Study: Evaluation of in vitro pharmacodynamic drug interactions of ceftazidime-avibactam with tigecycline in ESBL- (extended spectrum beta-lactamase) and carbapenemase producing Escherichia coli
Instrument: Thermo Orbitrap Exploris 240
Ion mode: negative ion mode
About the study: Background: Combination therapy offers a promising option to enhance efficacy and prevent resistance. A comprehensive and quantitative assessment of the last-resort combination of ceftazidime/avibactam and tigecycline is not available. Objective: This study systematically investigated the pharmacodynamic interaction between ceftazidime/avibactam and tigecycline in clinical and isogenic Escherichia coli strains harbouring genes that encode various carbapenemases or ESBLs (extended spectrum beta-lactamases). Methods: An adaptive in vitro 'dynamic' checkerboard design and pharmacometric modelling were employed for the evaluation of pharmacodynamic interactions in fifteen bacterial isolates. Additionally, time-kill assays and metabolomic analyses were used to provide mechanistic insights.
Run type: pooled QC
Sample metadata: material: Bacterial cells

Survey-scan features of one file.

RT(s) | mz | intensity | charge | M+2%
1181 | 146.0725 | 9.8e4 | - | -
1181 | 184.0630 | 9.5e4 | - | -
1181 | 177.0784 | 8.8e4 | - | -
1181 | 210.0787 | 8.7e4 | - | -
1181 | 185.0835 | 8.7e4 | - | -
1181 | 200.0943 | 8.6e4 | - | -
1181 | 183.0677 | 8.6e4 | - | -
1181 | 202.0737 | 7.5e4 | - | -
1181 | 212.0943 | 7.3e4 | - | -
1182 | 83.0251 | 2.0e6 | - | -
1182 | 109.0408 | 1.0e6 | 1 | -
1182 | 107.0364 | 9.1e5 | - | -
1182 | 145.0521 | 7.1e5 | - | -
1182 | 124.0517 | 5.1e5 | - | -
1182 | 92.0255 | 4.5e5 | - | -
1182 | 130.0412 | 4.5e5 | - | -
1182 | 68.0142 | 4.0e5 | - | -
1182 | 120.0568 | 3.7e5 | - | -
1182 | 133.0521 | 3.6e5 | - | -
1182 | 131.0364 | 3.5e5 | - | -
1182 | 159.0678 | 3.4e5 | - | -
1182 | 118.0412 | 3.4e5 | - | -
1182 | 82.0299 | 2.6e5 | - | -
1182 | 105.0459 | 2.5e5 | - | -
1182 | 123.0565 | 2.3e5 | - | -
1182 | 148.0518 | 2.2e5 | - | -
1182 | 65.9986 | 2.2e5 | - | -
1182 | 67.0302 | 2.1e5 | - | -
1182 | 121.0521 | 2.1e5 | - | -
1182 | 66.0098 | 2.1e5 | - | -
1182 | 97.0408 | 2.0e5 | - | -
1182 | 147.0678 | 2.0e5 | - | -
1182 | 110.0361 | 1.8e5 | - | -
1182 | 136.0518 | 1.8e5 | - | -
1182 | 134.0361 | 1.8e5 | - | -
1182 | 90.0098 | 1.7e5 | - | -
1182 | 150.0674 | 1.7e5 | - | -
1182 | 144.0568 | 1.7e5 | - | -
1182 | 122.0361 | 1.7e5 | - | -
1182 | 173.0834 | 1.6e5 | - | -
1182 | 156.9910 | 1.6e5 | - | -
1182 | 138.0674 | 1.6e5 | - | -
1182 | 172.0631 | 1.5e5 | - | -
1182 | 95.0252 | 1.5e5 | - | -
1182 | 175.0627 | 1.4e5 | - | -
1182 | 116.0255 | 1.4e5 | - | -
1182 | 107.0252 | 1.4e5 | - | -
1182 | 134.0725 | 1.4e5 | 1 | -
1182 | 96.0568 | 1.3e5 | - | -
1182 | 104.0255 | 1.3e5 | - | -
1182 | 108.0204 | 1.1e5 | - | -
1182 | 161.0834 | 1.1e5 | - | -
1182 | 189.0784 | 1.0e5 | - | -
1182 | 108.0568 | 9.9e4 | - | -
1182 | 149.0470 | 8.7e4 | - | -
1182 | 81.0459 | 8.4e4 | - | -
1182 | 205.0732 | 7.6e4 | - | -
1182 | 79.0302 | 7.4e4 | - | -
1182 | 121.0408 | 7.3e4 | - | -
1183 | 141.0171 | 6.5e5 | - | -
1183 | 61.0182 | 2.1e6 | - | -
1184 | 171.8320 | 1.5e5 | - | -
1184 | 141.0171 | 6.3e5 | - | -
1185 | 124.0517 | 2.8e5 | - | -
1186 | 92.0255 | 2.1e5 | - | -
1186 | 131.0365 | 1.6e5 | - | -
1186 | 150.0675 | 1.0e5 | - | -
1186 | 144.0569 | 8.7e4 | - | -
1187 | 107.0364 | 4.4e5 | 1 | -
1187 | 145.0522 | 3.1e5 | 1 | -
1187 | 132.0569 | 3.0e5 | - | -
1187 | 120.0569 | 2.1e5 | - | -
1187 | 133.0521 | 2.1e5 | - | -
1187 | 130.0412 | 1.8e5 | - | -
1187 | 148.0518 | 1.3e5 | - | -
1187 | 147.0678 | 1.1e5 | - | -
1187 | 96.0568 | 7.7e4 | - | -
1187 | 213.0896 | 7.5e4 | - | -
1188 | 61.0182 | 2.0e6 | - | -
1188 | 73.0296 | 9.3e5 | - | -
1188 | 167.8369 | 4.0e5 | - | -
1189 | 105.0460 | 1.2e5 | - | -
1191 | 61.0182 | 2.1e6 | - | -
1191 | 73.0296 | 9.2e5 | - | -
1193 | 61.0183 | 2.0e6 | - | -
1193 | 141.0171 | 6.5e5 | - | -
1193 | 65.0146 | 1.3e6 | - | -
1193 | 145.0521 | 3.8e5 | - | -
1193 | 130.0412 | 2.6e5 | - | -
1197 | 83.0251 | 9.9e5 | - | -
